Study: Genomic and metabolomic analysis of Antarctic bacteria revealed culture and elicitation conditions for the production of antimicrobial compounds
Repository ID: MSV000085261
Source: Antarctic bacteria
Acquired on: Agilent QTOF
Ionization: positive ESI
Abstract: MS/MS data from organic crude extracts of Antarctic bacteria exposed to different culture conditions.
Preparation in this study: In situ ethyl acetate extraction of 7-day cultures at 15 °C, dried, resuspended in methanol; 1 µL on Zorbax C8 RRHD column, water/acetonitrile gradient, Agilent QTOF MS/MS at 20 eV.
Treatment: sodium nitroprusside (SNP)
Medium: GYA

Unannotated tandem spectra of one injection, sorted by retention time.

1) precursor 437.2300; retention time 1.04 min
437.225|1.000 / 107.042|0.224 / 188.053|0.145 / 225.087|0.136 / 235.078|0.127 /
186.038|0.127 / 266.057|0.117 / 119.046|0.116 / 231.005|0.089 / 125.950|0.059 /
254.097|0.057 / 171.055|0.047 / 262.975|0.039 / 209.084|0.037 / 434.861|0.035 /
198.083|0.035 / 276.139|0.034 / 363.087|0.034 / 214.044|0.029 / 97.015|0.029 /
390.168|0.018 / 308.136|0.018

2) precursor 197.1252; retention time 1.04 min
181.063|1.000 / 169.122|0.157 / 124.074|0.105 / 182.065|0.097 / 70.045|0.087 /
100.062|0.084 / 113.012|0.075 / 79.042|0.069 / 144.125|0.067 / 70.053|0.052 /
156.070|0.042 / 152.093|0.037 / 72.070|0.035 / 113.958|0.033 / 156.981|0.029 /
185.067|0.025 / 98.045|0.023 / 151.072|0.019 / 172.075|0.015 / 125.106|0.012

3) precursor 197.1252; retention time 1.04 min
181.062|1.000 / 70.054|0.238 / 182.064|0.169 / 127.042|0.084 / 154.056|0.060 /
80.035|0.056 / 124.097|0.044 / 55.044|0.041 / 155.053|0.040 / 130.022|0.040 /
115.043|0.039 / 172.085|0.037 / 169.131|0.036 / 84.072|0.035 / 146.020|0.033 /
168.031|0.033 / 143.068|0.032 / 72.075|0.032 / 136.067|0.032 / 127.077|0.031 /
137.074|0.031 / 84.947|0.030 / 100.058|0.027 / 128.077|0.025 / 172.059|0.023 /
112.950|0.022 / 121.051|0.021 / 97.058|0.021

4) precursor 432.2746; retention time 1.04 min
415.241|1.000 / 432.269|0.734 / 133.072|0.392 / 177.103|0.320 / 416.243|0.216 /
135.075|0.200 / 89.049|0.194 / 327.190|0.152 / 134.070|0.142 / 416.166|0.140 /
296.129|0.139 / 371.210|0.137 / 392.172|0.101 / 417.188|0.099 / 417.237|0.095 /
85.019|0.092 / 189.112|0.043 / 236.110|0.032 / 414.329|0.032 / 417.062|0.031 /
329.028|0.022 / 430.688|0.016

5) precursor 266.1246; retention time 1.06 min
130.052|1.000 / 222.090|0.413 / 248.104|0.292 / 107.049|0.285 / 220.071|0.254 /
95.049|0.218 / 121.064|0.210 / 149.058|0.196 / 193.061|0.179 / 167.045|0.162 /
195.079|0.161 / 249.107|0.160 / 247.091|0.159 / 246.088|0.149 / 135.041|0.148 /
134.068|0.145 / 209.089|0.139 / 57.026|0.133 / 221.082|0.126 / 168.068|0.123 /
144.068|0.122 / 223.094|0.122 / 208.082|0.111 / 168.050|0.107 / 206.073|0.104 /
169.061|0.094 / 207.071|0.093 / 233.075|0.092

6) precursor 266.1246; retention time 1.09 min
223.070|1.000 / 249.089|0.603 / 208.084|0.537 / 169.063|0.476 / 71.038|0.432 /
166.072|0.305 / 95.047|0.283 / 99.033|0.281 / 221.089|0.277 / 219.070|0.261 /
224.067|0.260 / 133.061|0.259 / 206.104|0.238 / 211.072|0.197 / 206.010|0.195 /
170.044|0.183 / 67.033|0.171 / 113.031|0.152 / 167.048|0.138 / 205.112|0.136 /
122.046|0.110 / 121.133|0.101 / 207.047|0.091 / 197.056|0.090 / 169.953|0.085 /
210.069|0.077 / 144.090|0.074 / 222.168|0.073

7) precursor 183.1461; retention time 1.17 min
138.114|1.000 / 70.053|0.962 / 155.140|0.705 / 86.083|0.181 / 139.115|0.117 /
127.072|0.097 / 115.039|0.075 / 98.047|0.071 / 156.141|0.068 / 126.118|0.060 /
165.084|0.053 / 67.040|0.036 / 141.055|0.035 / 130.012|0.029 / 105.054|0.029 /
73.070|0.028 / 169.030|0.025 / 82.050|0.019 / 71.071|0.018 / 99.049|0.014 /
155.864|0.013

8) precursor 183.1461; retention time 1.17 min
70.053|1.000 / 108.068|0.133 / 71.055|0.129 / 115.043|0.103 / 68.037|0.086 /
128.048|0.070 / 55.044|0.066 / 138.114|0.060 / 58.056|0.059 / 72.066|0.053 /
109.072|0.048 / 57.044|0.042 / 53.028|0.040 / 62.005|0.039 / 69.044|0.035 /
77.025|0.032 / 97.067|0.022 / 95.061|0.022 / 106.011|0.019 / 56.048|0.019 /
116.041|0.019 / 89.028|0.019 / 103.997|0.018 / 168.055|0.017 / 154.051|0.017 /
98.035|0.016 / 110.046|0.016 / 130.051|0.015

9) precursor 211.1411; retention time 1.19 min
70.056|1.000 / 183.138|0.710 / 86.087|0.240 / 71.056|0.202 / 184.141|0.119 /
166.103|0.088 / 138.115|0.082 / 156.141|0.073 / 115.087|0.072 / 114.081|0.071 /
154.109|0.054 / 121.055|0.054

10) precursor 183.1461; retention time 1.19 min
138.115|1.000 / 155.141|0.499 / 70.056|0.291 / 139.122|0.241 / 98.048|0.115 /
139.079|0.114 / 157.151|0.086 / 156.142|0.075 / 71.059|0.068 / 96.067|0.056 /
82.058|0.053 / 171.053|0.053 / 129.061|0.051 / 127.070|0.047 / 110.051|0.044 /
126.116|0.040 / 86.089|0.034 / 156.108|0.026 / 142.057|0.020 / 91.038|0.020 /
167.113|0.015

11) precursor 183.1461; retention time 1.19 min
70.057|1.000 / 138.117|0.483 / 71.074|0.165 / 144.066|0.112 / 86.085|0.107 /
111.056|0.089 / 143.061|0.087 / 72.072|0.082 / 139.125|0.077 / 155.145|0.074 /
69.062|0.070 / 110.051|0.061 / 110.081|0.058 / 166.056|0.056 / 68.041|0.053 /
143.027|0.052 / 128.052|0.040 / 71.053|0.039 / 130.065|0.036 / 71.062|0.032 /
129.030|0.024 / 125.059|0.022 / 124.101|0.018 / 80.042|0.017 / 126.116|0.010

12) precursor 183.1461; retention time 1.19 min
70.056|1.000 / 115.042|0.187 / 126.004|0.159 / 94.053|0.140 / 110.051|0.129 /
71.042|0.127 / 138.112|0.095 / 108.036|0.089 / 128.050|0.081 / 55.043|0.067 /
99.075|0.064 / 129.055|0.064 / 91.044|0.062 / 169.055|0.058 / 142.053|0.055 /
155.057|0.054 / 71.058|0.054 / 144.067|0.043 / 170.087|0.042 / 110.086|0.037 /
118.046|0.025 / 108.069|0.025

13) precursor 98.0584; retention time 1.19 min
70.055|1.000 / 56.040|0.174 / 68.040|0.115 / 83.049|0.092 / 67.043|0.074 /
57.030|0.073 / 69.034|0.067 / 72.927|0.065 / 69.022|0.060 / 71.044|0.058 /
55.927|0.039 / 79.042|0.029 / 53.028|0.012

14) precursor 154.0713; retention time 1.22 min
70.054|1.000 / 138.115|0.298 / 71.058|0.103 / 127.043|0.083 / 137.057|0.058 /
126.069|0.058 / 112.018|0.050 / 126.121|0.037 / 84.021|0.032 / 127.069|0.031 /
86.082|0.029 / 126.022|0.029 / 82.055|0.027 / 99.031|0.023 / 126.037|0.023 /
136.060|0.021 / 57.009|0.019 / 95.008|0.018 / 99.078|0.017 / 117.046|0.013

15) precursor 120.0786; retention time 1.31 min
103.029|1.000 / 93.046|0.584 / 92.025|0.412 / 77.017|0.382 / 94.038|0.367 /
94.015|0.321 / 81.914|0.267 / 53.019|0.219 / 65.018|0.204 / 96.043|0.141 /
102.065|0.119 / 91.033|0.106 / 51.003|0.106 / 106.040|0.103 / 106.000|0.089 /
95.041|0.085

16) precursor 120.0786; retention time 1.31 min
103.028|1.000 / 77.014|0.687 / 94.015|0.606 / 65.014|0.345 / 91.028|0.337 /
51.997|0.256 / 94.034|0.192 / 81.043|0.183 / 79.034|0.164 / 78.024|0.147 /
69.012|0.144 / 53.018|0.120 / 80.035|0.119 / 105.049|0.117 / 78.010|0.101 /
81.024|0.091 / 105.027|0.085 / 54.010|0.072 / 95.036|0.045 / 59.007|0.041 /
105.947|0.033

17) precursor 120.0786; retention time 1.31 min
51.002|1.000 / 65.017|0.569 / 77.015|0.435 / 74.997|0.252 / 103.025|0.240 /
93.027|0.197 / 94.014|0.185 / 68.026|0.142 / 80.031|0.031

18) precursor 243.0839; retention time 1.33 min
198.057|1.000 / 172.074|0.620 / 86.092|0.422 / 120.070|0.403 / 177.036|0.373 /
80.040|0.305 / 154.061|0.296 / 130.056|0.253 / 200.067|0.197 / 200.052|0.186 /
71.058|0.185 / 172.089|0.171 / 200.121|0.161 / 226.079|0.101 / 227.261|0.084 /
228.111|0.061

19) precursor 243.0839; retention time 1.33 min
172.076|1.000 / 198.056|0.706 / 120.071|0.296 / 200.069|0.242 / 145.064|0.202 /
70.058|0.178 / 174.085|0.156 / 121.057|0.147 / 71.054|0.139 / 228.086|0.112 /
103.046|0.108 / 151.110|0.101 / 130.054|0.082 / 186.078|0.076 / 216.060|0.075 /
149.097|0.064 / 170.060|0.055 / 210.044|0.054 / 105.062|0.054 / 118.055|0.053 /
123.043|0.049 / 144.066|0.034 / 216.090|0.032 / 149.064|0.031 / 173.083|0.030 /
225.084|0.026 / 218.118|0.021 / 217.128|0.013

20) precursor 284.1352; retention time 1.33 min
130.055|1.000 / 132.071|0.229 / 269.124|0.192 / 171.051|0.164 / 131.057|0.111 /
227.118|0.095 / 70.060|0.080 / 133.074|0.070 / 170.057|0.070 / 105.058|0.066 /
103.082|0.051 / 259.040|0.051 / 89.048|0.051 / 208.104|0.038 / 152.104|0.034 /
159.080|0.033 / 226.032|0.028 / 253.091|0.026 / 130.865|0.019 / 266.167|0.018 /
239.109|0.010

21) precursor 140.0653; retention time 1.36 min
96.063|1.000 / 128.042|0.200 / 69.056|0.197 / 74.047|0.181 / 112.034|0.136 /
86.046|0.106 / 112.058|0.105 / 97.065|0.093 / 86.934|0.085 / 82.047|0.063 /
98.076|0.062 / 122.078|0.054 / 52.986|0.047 / 113.089|0.042 / 111.981|0.029 /
128.067|0.027

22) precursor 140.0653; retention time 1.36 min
51.011|1.000 / 65.023|0.521 / 89.025|0.512 / 115.036|0.509 / 127.034|0.379 /
84.065|0.315 / 91.041|0.243 / 113.023|0.219 / 114.016|0.201 / 62.001|0.200 /
90.029|0.184 / 128.045|0.167 / 63.010|0.166 / 77.024|0.113 / 102.029|0.075 /
128.029|0.057 / 80.096|0.051 / 67.030|0.041

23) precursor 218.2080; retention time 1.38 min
88.066|1.000 / 106.074|0.879 / 70.054|0.479 / 200.187|0.352 / 107.075|0.265 /
192.096|0.251 / 202.067|0.249 / 202.113|0.189 / 57.060|0.188 / 62.048|0.182 /
71.077|0.147 / 206.038|0.140 / 102.076|0.121 / 97.001|0.094 / 201.132|0.084 /
123.060|0.050

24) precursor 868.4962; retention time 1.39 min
868.502|1.000 / 170.070|0.032 / 856.511|0.017 / 706.463|0.015 / 834.287|0.015 /
847.269|0.014 / 862.883|0.013 / 864.845|0.008 / 624.083|0.006

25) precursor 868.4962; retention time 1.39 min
868.501|1.000 / 846.170|0.027 / 155.071|0.022 / 391.152|0.017 / 737.953|0.015 /
461.156|0.013 / 697.158|0.011 / 863.452|0.008 / 744.261|0.008 / 398.319|0.007

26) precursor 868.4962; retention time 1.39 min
868.502|1.000 / 98.084|0.114 / 133.073|0.050 / 474.197|0.049 / 706.436|0.046 /
498.227|0.045 / 503.936|0.036 / 379.109|0.026 / 611.270|0.018 / 732.469|0.015 /
290.015|0.013 / 863.221|0.012 / 595.211|0.012 / 864.336|0.011 / 866.951|0.010 /
400.337|0.007 / 399.336|0.007 / 703.231|0.007

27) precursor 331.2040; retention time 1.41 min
273.140|1.000 / 187.796|0.898 / 274.180|0.867 / 121.054|0.853 / 231.145|0.800 /
315.096|0.634 / 212.064|0.587 / 186.043|0.515 / 297.138|0.446 / 180.094|0.146

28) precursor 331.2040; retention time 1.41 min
331.202|1.000 / 95.041|0.117 / 120.071|0.088 / 203.067|0.085 / 285.109|0.064 /
213.128|0.060 / 212.113|0.057 / 269.200|0.053 / 98.923|0.053 / 305.070|0.048 /
139.087|0.047 / 136.053|0.046 / 286.067|0.046 / 288.007|0.045 / 150.088|0.043 /
316.156|0.042 / 236.095|0.040 / 261.053|0.039 / 299.168|0.038 / 270.989|0.034 /
175.072|0.032 / 247.047|0.029 / 108.074|0.028 / 242.053|0.028 / 181.157|0.026 /
106.042|0.025 / 184.064|0.024 / 263.791|0.024

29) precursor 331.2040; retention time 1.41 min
130.056|1.000 / 86.090|0.942 / 106.016|0.870 / 105.060|0.851 / 218.072|0.661 /
164.091|0.621 / 120.077|0.536 / 110.982|0.520 / 96.069|0.515 / 141.066|0.510 /
173.102|0.502 / 136.051|0.463 / 196.086|0.462 / 84.040|0.458 / 158.052|0.451 /
55.045|0.433 / 96.037|0.392 / 83.041|0.348 / 164.032|0.343 / 115.046|0.338 /
172.069|0.331 / 94.055|0.323 / 177.041|0.317 / 210.079|0.313 / 146.081|0.293 /
147.081|0.278 / 183.080|0.257 / 111.068|0.256

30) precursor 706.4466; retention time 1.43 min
706.448|1.000 / 98.082|0.005

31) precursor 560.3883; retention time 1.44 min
560.385|1.000 / 98.084|0.049 / 399.333|0.015 / 398.317|0.014 / 99.086|0.012 /
102.970|0.012 / 233.051|0.012 / 98.047|0.010 / 173.114|0.010 / 433.130|0.010 /
301.130|0.009 / 215.965|0.009 / 126.118|0.009 / 354.148|0.008 / 399.164|0.008 /
238.078|0.008 / 315.855|0.007 / 95.034|0.007 / 87.032|0.007 / 287.063|0.006 /
320.099|0.006 / 519.298|0.006 / 140.053|0.005

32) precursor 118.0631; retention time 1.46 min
91.043|1.000 / 103.044|0.826 / 93.059|0.296 / 77.028|0.269 / 92.014|0.162 /
105.060|0.130 / 64.974|0.106 / 58.056|0.056

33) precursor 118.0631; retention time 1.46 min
91.043|1.000 / 103.045|0.763 / 77.028|0.335 / 92.043|0.171 / 93.060|0.135 /
59.064|0.080 / 65.028|0.073 / 51.012|0.060 / 58.057|0.059 / 94.028|0.042 /
105.057|0.037 / 93.021|0.035 / 94.061|0.034 / 103.124|0.013

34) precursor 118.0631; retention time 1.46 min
65.029|1.000 / 51.014|0.966 / 77.028|0.937 / 91.044|0.795 / 89.031|0.245 /
63.014|0.226 / 90.035|0.179 / 58.055|0.173 / 52.021|0.127 / 52.014|0.126 /
92.044|0.085 / 64.020|0.080 / 103.045|0.075 / 94.031|0.059 / 66.013|0.051 /
87.012|0.049 / 78.028|0.038 / 67.017|0.034

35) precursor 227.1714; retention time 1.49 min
86.072|1.000 / 105.044|0.954 / 182.131|0.653 / 210.025|0.628 / 201.118|0.568 /
199.147|0.496 / 210.119|0.426 / 171.067|0.277 / 159.051|0.267 / 157.043|0.240 /
110.035|0.233 / 200.081|0.232 / 126.076|0.189 / 201.096|0.184 / 154.131|0.167 /
114.065|0.160 / 189.107|0.043

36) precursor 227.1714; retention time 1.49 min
86.074|1.000 / 103.902|0.190 / 184.082|0.162 / 87.078|0.160 / 182.125|0.158 /
210.068|0.155 / 105.051|0.153 / 199.094|0.151 / 133.037|0.134 / 135.016|0.107 /
114.070|0.106 / 69.048|0.088 / 131.036|0.080 / 154.129|0.076 / 182.066|0.072 /
188.081|0.072 / 135.090|0.071 / 108.021|0.068 / 186.067|0.067 / 212.082|0.063 /
186.100|0.062 / 71.062|0.060 / 160.085|0.058 / 149.031|0.057 / 142.061|0.054 /
117.053|0.041 / 83.030|0.040 / 91.029|0.039

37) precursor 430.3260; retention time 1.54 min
430.328|1.000 / 98.092|0.153 / 70.063|0.024 / 412.311|0.019 / 159.073|0.017 /
132.037|0.014 / 159.108|0.014 / 359.265|0.012 / 199.148|0.009 / 148.031|0.009 /
121.062|0.009 / 122.065|0.008 / 81.033|0.008 / 124.120|0.008 / 144.038|0.008 /
168.079|0.008 / 344.298|0.007 / 105.066|0.007 / 226.158|0.007 / 99.093|0.007 /
335.114|0.007 / 56.046|0.007 / 204.939|0.007 / 72.074|0.006 / 55.049|0.006 /
395.846|0.006 / 147.113|0.006 / 82.072|0.005

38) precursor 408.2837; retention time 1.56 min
408.282|1.000 / 179.110|0.049 / 105.062|0.041 / 59.045|0.026 / 367.173|0.025 /
393.253|0.024 / 230.073|0.023 / 400.047|0.021 / 391.211|0.017 / 334.178|0.016 /
98.093|0.014 / 394.247|0.014 / 304.121|0.012 / 349.204|0.012 / 235.098|0.012 /
339.856|0.011 / 218.188|0.011 / 225.159|0.010 / 57.031|0.010 / 280.212|0.010 /
233.103|0.009 / 315.182|0.009 / 313.043|0.008 / 392.233|0.007 / 365.055|0.007 /
195.118|0.006 / 336.207|0.006 / 218.863|0.006

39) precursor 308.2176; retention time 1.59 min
308.216|1.000 / 290.201|0.141 / 291.207|0.132 / 263.074|0.054 / 192.125|0.046 /
81.061|0.045 / 241.010|0.044 / 82.059|0.030 / 210.047|0.027 / 122.051|0.026 /
265.060|0.025 / 291.102|0.024 / 292.103|0.024 / 264.082|0.020 / 179.123|0.020 /
262.208|0.020 / 136.065|0.016 / 89.060|0.013 / 265.041|0.012 / 269.094|0.006

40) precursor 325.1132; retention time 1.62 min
325.113|1.000 / 160.074|0.135 / 148.036|0.059 / 103.036|0.035 / 162.083|0.031 /
229.147|0.027 / 149.035|0.020 / 309.233|0.016 / 161.072|0.015 / 188.065|0.015 /
246.007|0.014 / 265.158|0.013 / 120.077|0.013 / 170.057|0.011 / 290.092|0.010 /
115.047|0.010 / 292.099|0.008 / 261.086|0.008 / 266.106|0.007 / 291.116|0.007

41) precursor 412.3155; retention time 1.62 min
412.315|1.000 / 98.094|0.371 / 256.103|0.099 / 249.017|0.082 / 57.065|0.073 /
190.152|0.063 / 69.065|0.048 / 141.061|0.044 / 243.033|0.037 / 184.103|0.034 /
319.175|0.033 / 150.102|0.033 / 332.159|0.032 / 170.088|0.032 / 262.138|0.030 /
133.018|0.030 / 145.097|0.029 / 301.180|0.027 / 77.040|0.026 / 293.152|0.025 /
325.026|0.024 / 120.074|0.024 / 356.139|0.024 / 136.117|0.023 / 308.112|0.023 /
314.119|0.022 / 215.141|0.019 / 176.104|0.019

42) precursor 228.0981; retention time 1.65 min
228.099|1.000 / 167.067|0.146 / 146.037|0.123 / 144.072|0.121 / 146.017|0.091 /
200.113|0.083 / 199.048|0.081 / 151.082|0.073 / 202.960|0.066 / 187.071|0.055 /
210.085|0.051 / 71.084|0.039

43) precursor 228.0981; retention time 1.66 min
79.050|1.000 / 51.019|0.905 / 90.027|0.703 / 105.066|0.606 / 213.099|0.573 /
70.061|0.538 / 122.077|0.512 / 131.046|0.477 / 81.065|0.461 / 107.070|0.439 /
103.050|0.411 / 69.027|0.408 / 167.064|0.400 / 199.080|0.394 / 91.052|0.367 /
55.015|0.365 / 170.091|0.357 / 160.061|0.324 / 108.067|0.310 / 57.067|0.262 /
155.039|0.239 / 98.093|0.219 / 112.010|0.198 / 144.070|0.196 / 156.074|0.149 /
106.862|0.120 / 77.004|0.104 / 116.055|0.102

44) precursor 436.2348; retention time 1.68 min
436.238|1.000 / 241.172|0.059 / 380.182|0.058 / 194.109|0.051 / 237.115|0.045 /
262.101|0.039 / 401.051|0.035 / 419.229|0.034 / 296.116|0.031 / 146.113|0.028 /
418.224|0.028 / 189.154|0.028 / 152.033|0.025 / 131.070|0.023 / 327.094|0.019 /
419.151|0.018 / 375.206|0.015 / 419.269|0.010 / 295.187|0.010 / 419.186|0.010 /
292.916|0.010

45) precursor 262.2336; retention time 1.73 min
214.211|1.000 / 262.231|0.616 / 74.054|0.372 / 88.070|0.343 / 56.045|0.339 /
88.034|0.290 / 136.062|0.191 / 122.079|0.180 / 55.049|0.163 / 58.062|0.142 /
72.045|0.128 / 244.215|0.104 / 190.133|0.094 / 121.022|0.088 / 215.216|0.087 /
145.088|0.082 / 175.081|0.075 / 60.038|0.055 / 245.107|0.047

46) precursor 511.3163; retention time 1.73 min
203.045|1.000 / 331.252|0.447 / 511.320|0.390 / 74.056|0.361 / 70.063|0.103 /
140.069|0.097 / 263.148|0.097 / 263.078|0.094 / 349.258|0.088 / 204.049|0.087 /
100.072|0.079 / 332.254|0.069 / 350.260|0.069 / 276.113|0.068 / 391.269|0.067 /
249.121|0.067 / 56.047|0.064 / 123.110|0.063 / 151.068|0.063 / 195.090|0.061 /
130.058|0.060 / 366.208|0.051 / 468.138|0.050 / 204.093|0.044 / 333.276|0.043 /
294.128|0.042 / 289.116|0.040 / 203.100|0.038

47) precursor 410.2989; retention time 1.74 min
410.299|1.000 / 394.248|0.133 / 164.078|0.079 / 366.256|0.073 / 153.037|0.040 /
392.147|0.040 / 395.157|0.036 / 180.057|0.033 / 394.312|0.032 / 262.137|0.032 /
408.038|0.031 / 178.077|0.021 / 84.072|0.020 / 381.191|0.010 / 381.830|0.005

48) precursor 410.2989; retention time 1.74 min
410.303|1.000 / 154.051|0.140 / 161.128|0.127 / 288.099|0.083 / 393.097|0.083 /
367.187|0.073 / 366.164|0.068 / 259.049|0.067 / 174.053|0.064 / 253.099|0.061 /
165.050|0.058 / 371.106|0.056 / 121.073|0.053 / 285.126|0.052 / 344.253|0.050 /
204.169|0.049 / 98.093|0.048 / 326.155|0.048 / 289.034|0.046 / 240.190|0.041 /
155.063|0.040 / 300.071|0.040 / 266.110|0.039 / 286.183|0.039 / 145.094|0.039 /
121.042|0.038 / 220.131|0.031 / 274.106|0.028

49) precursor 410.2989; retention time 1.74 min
410.303|1.000 / 98.093|0.807 / 96.078|0.300 / 164.140|0.273 / 197.016|0.207 /
81.064|0.189 / 219.111|0.184 / 153.041|0.178 / 161.089|0.178 / 62.978|0.164 /
287.096|0.161 / 234.108|0.139 / 391.126|0.132 / 121.074|0.129 / 154.050|0.126 /
181.043|0.125 / 111.083|0.120 / 104.046|0.119 / 254.103|0.117 / 126.123|0.115 /
197.095|0.115 / 105.066|0.114 / 188.107|0.107 / 366.365|0.107 / 67.049|0.105 /
109.098|0.104 / 248.116|0.102 / 151.122|0.100

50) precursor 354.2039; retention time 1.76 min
62.050|1.000 / 336.185|0.596 / 83.071|0.473 / 336.100|0.284 / 268.960|0.227 /
336.245|0.216 / 274.068|0.211 / 337.190|0.205 / 148.057|0.195 / 184.037|0.185 /
338.176|0.171 / 160.019|0.167 / 192.125|0.150 / 223.125|0.149 / 220.015|0.139 /
188.132|0.133 / 207.085|0.130 / 250.077|0.127 / 197.037|0.124 / 164.096|0.123 /
109.039|0.118 / 100.061|0.115 / 225.100|0.107 / 134.085|0.101 / 337.134|0.097 /
226.089|0.093 / 248.067|0.084 / 197.070|0.077

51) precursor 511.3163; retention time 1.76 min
511.312|1.000 / 74.048|0.345 / 156.129|0.307 / 439.206|0.176 / 138.118|0.173 /
140.049|0.131 / 216.046|0.116 / 319.091|0.113 / 100.061|0.113 / 147.082|0.107 /
389.956|0.096 / 358.246|0.095 / 141.057|0.088 / 161.096|0.085 / 248.090|0.084 /
75.053|0.075 / 336.068|0.075 / 461.272|0.075 / 290.198|0.070 / 386.204|0.068 /
464.375|0.065 / 229.015|0.058 / 242.264|0.057 / 203.037|0.052 / 437.112|0.051 /
419.162|0.037 / 340.131|0.034 / 476.064|0.034
